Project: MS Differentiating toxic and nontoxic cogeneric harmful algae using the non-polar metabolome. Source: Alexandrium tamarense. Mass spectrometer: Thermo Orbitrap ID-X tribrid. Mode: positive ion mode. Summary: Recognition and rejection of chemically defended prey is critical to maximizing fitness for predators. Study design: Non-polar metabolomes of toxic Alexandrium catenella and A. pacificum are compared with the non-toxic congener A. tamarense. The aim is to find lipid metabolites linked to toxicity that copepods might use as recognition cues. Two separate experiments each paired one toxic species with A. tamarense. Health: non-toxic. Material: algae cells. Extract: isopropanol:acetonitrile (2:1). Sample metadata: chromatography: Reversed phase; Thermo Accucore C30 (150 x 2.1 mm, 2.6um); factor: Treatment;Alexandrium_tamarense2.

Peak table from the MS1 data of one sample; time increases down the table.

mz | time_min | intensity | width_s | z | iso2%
950.729 | 7.74 | 9.4e5 | 8 | - | -
1670.422 | 7.74 | 8.7e5 | 4 | - | -
1583.334 | 7.74 | 8.0e5 | 2 | 1 | 78
1900.462 | 7.74 | 4.7e5 | 4 | - | -
1078.880 | 7.75 | 3.8e6 | 5 | 1 | 37
854.724 | 7.75 | 3.3e6 | 10 | - | -
1945.522 | 7.75 | 3.0e6 | 3 | 1 | 97
804.708 | 7.75 | 1.9e6 | 9 | - | -
173.449 | 7.75 | 1.8e6 | 7 | - | -
1136.877 | 7.75 | 1.8e6 | 6 | - | -
1692.414 | 7.75 | 1.6e6 | 14 | - | -
1825.434 | 7.75 | 1.3e6 | 7 | 1 | -
623.503 | 7.75 | 1.3e6 | 4 | - | -
1925.466 | 7.75 | 8.3e5 | 4 | - | -
1146.849 | 7.75 | 8.1e5 | 2 | 1 | -
941.800 | 7.75 | 7.8e5 | 5 | - | -
1775.418 | 7.75 | 6.4e5 | 9 | - | -
966.813 | 7.75 | 5.2e5 | 3 | - | -
824.771 | 7.76 | 2.8e6 | 4 | 1 | -
1797.481 | 7.76 | 1.6e6 | 6 | - | -
881.742 | 7.76 | 1.5e6 | 6 | - | -
837.774 | 7.76 | 1.4e6 | 7 | 1 | -
960.802 | 7.76 | 1.3e6 | 4 | - | -
1110.870 | 7.76 | 1.2e6 | 7 | 1 | -
1446.077 | 7.76 | 1.2e6 | 3 | - | -
894.812 | 7.76 | 1.1e6 | 6 | 1 | -
1050.848 | 7.76 | 1.1e6 | 4 | - | -
1874.445 | 7.76 | 1.0e6 | 5 | 1 | -
1024.833 | 7.77 | 2.5e6 | 3 | 1 | -
974.817 | 7.77 | 2.5e6 | 6 | - | -
672.596 | 7.77 | 1.3e6 | 3 | - | -
960.785 | 7.77 | 6.9e5 | 6 | - | -
1204.947 | 7.77 | 6.1e5 | 3 | 1 | -
771.648 | 7.77 | 5.4e5 | 6 | - | -
999.741 | 7.78 | 1.6e6 | 6 | 1 | -
1022.817 | 7.78 | 1.4e6 | 4 | 1 | -
850.786 | 7.78 | 1.3e6 | 6 | 1 | -
1009.797 | 7.78 | 1.3e6 | 2 | - | -
1010.817 | 7.78 | 9.9e5 | 6 | 1 | -
1001.836 | 7.78 | 9.7e5 | 3 | - | -
989.699 | 7.78 | 8.2e5 | 4 | - | -
982.785 | 7.78 | 7.9e5 | 8 | 1 | -
880.739 | 7.79 | 2.7e6 | 8 | - | -
896.771 | 7.79 | 2.3e6 | 4 | - | -
836.771 | 7.79 | 2.1e6 | 6 | - | -
949.726 | 7.79 | 1.4e6 | 4 | - | -
986.817 | 7.79 | 1.3e6 | 3 | 1 | -
745.632 | 7.79 | 1.0e6 | 3 | - | -
977.836 | 7.79 | 7.4e5 | 3 | - | -
1139.825 | 7.79 | 5.3e5 | 7 | - | -
338.342 | 7.79 | 4.8e5 | 8 | - | -
850.750 | 7.80 | 8.3e5 | 3 | - | -
1438.444 | 7.80 | 6.0e5 | 2 | 1 | -
763.737 | 7.80 | 5.2e5 | 3 | - | -
1498.109 | 7.81 | 1.9e6 | 4 | 1 | 46
1644.413 | 7.81 | 9.1e5 | 6 | - | -
1140.828 | 7.81 | 7.1e5 | 2 | - | -
898.785 | 7.81 | 7.0e5 | 3 | 1 | -
1617.397 | 7.81 | 6.6e5 | 3 | 1 | -
1699.387 | 7.81 | 6.2e5 | 3 | - | -
1648.368 | 7.81 | 5.7e5 | 2 | 1 | -
875.854 | 7.81 | 5.3e5 | 4 | - | -
1603.438 | 7.81 | 5.1e5 | 3 | 1 | -
1748.400 | 7.81 | 4.8e5 | 4 | 1 | -
789.753 | 7.81 | 4.7e5 | 2 | - | -
1572.429 | 7.82 | 4.0e6 | 3 | 1 | -
820.739 | 7.82 | 1.6e6 | 4 | - | -
1090.880 | 7.82 | 7.6e5 | 4 | - | -
1599.439 | 7.82 | 5.6e5 | 3 | 1 | -
847.679 | 7.83 | 3.0e6 | 4 | 1 | 16
797.663 | 7.83 | 2.8e6 | 4 | 1 | -
805.711 | 7.83 | 1.0e6 | 10 | - | -
492.405 | 7.84 | 1.9e6 | 6 | 1 | -
871.758 | 7.84 | 7.3e5 | 5 | - | -
1105.899 | 7.84 | 5.0e5 | 3 | - | -
928.775 | 7.85 | 3.6e6 | 3 | 1 | 26
1160.885 | 7.85 | 2.9e6 | 9 | 1 | -
1046.817 | 7.85 | 1.0e6 | 4 | 1 | -
1141.841 | 7.85 | 8.6e5 | 4 | 1 | -
1461.185 | 7.85 | 5.9e5 | 3 | 1 | 47
1022.890 | 7.85 | 4.8e5 | 3 | 1 | -
925.726 | 7.85 | 1.8e6 | 4 | 1 | 29
974.854 | 7.85 | 1.3e6 | 4 | 1 | 23
948.802 | 7.85 | 1.0e6 | 3 | 1 | -
988.869 | 7.85 | 8.5e5 | 3 | 1 | -
909.731 | 7.85 | 5.9e5 | 3 | 1 | -
932.807 | 7.85 | 4.9e5 | 3 | - | -
1587.164 | 7.85 | 4.8e5 | 3 | - | -
976.890 | 7.85 | 4.7e5 | 2 | 1 | -
906.755 | 7.86 | 4.3e6 | 6 | 1 | 25
892.797 | 7.86 | 2.4e6 | 5 | 1 | -
932.770 | 7.86 | 2.0e6 | 6 | 1 | 27
975.741 | 7.86 | 1.9e6 | 3 | 1 | 30
857.743 | 7.86 | 1.6e6 | 9 | 1 | -
866.781 | 7.86 | 1.1e6 | 4 | 1 | -
962.875 | 7.86 | 7.3e5 | 4 | 1 | -
1067.883 | 7.86 | 5.9e5 | 8 | - | -
976.833 | 7.86 | 5.2e5 | 4 | - | -
436.342 | 7.86 | 4.8e5 | 6 | - | -
916.776 | 7.86 | 4.8e5 | 4 | 1 | -
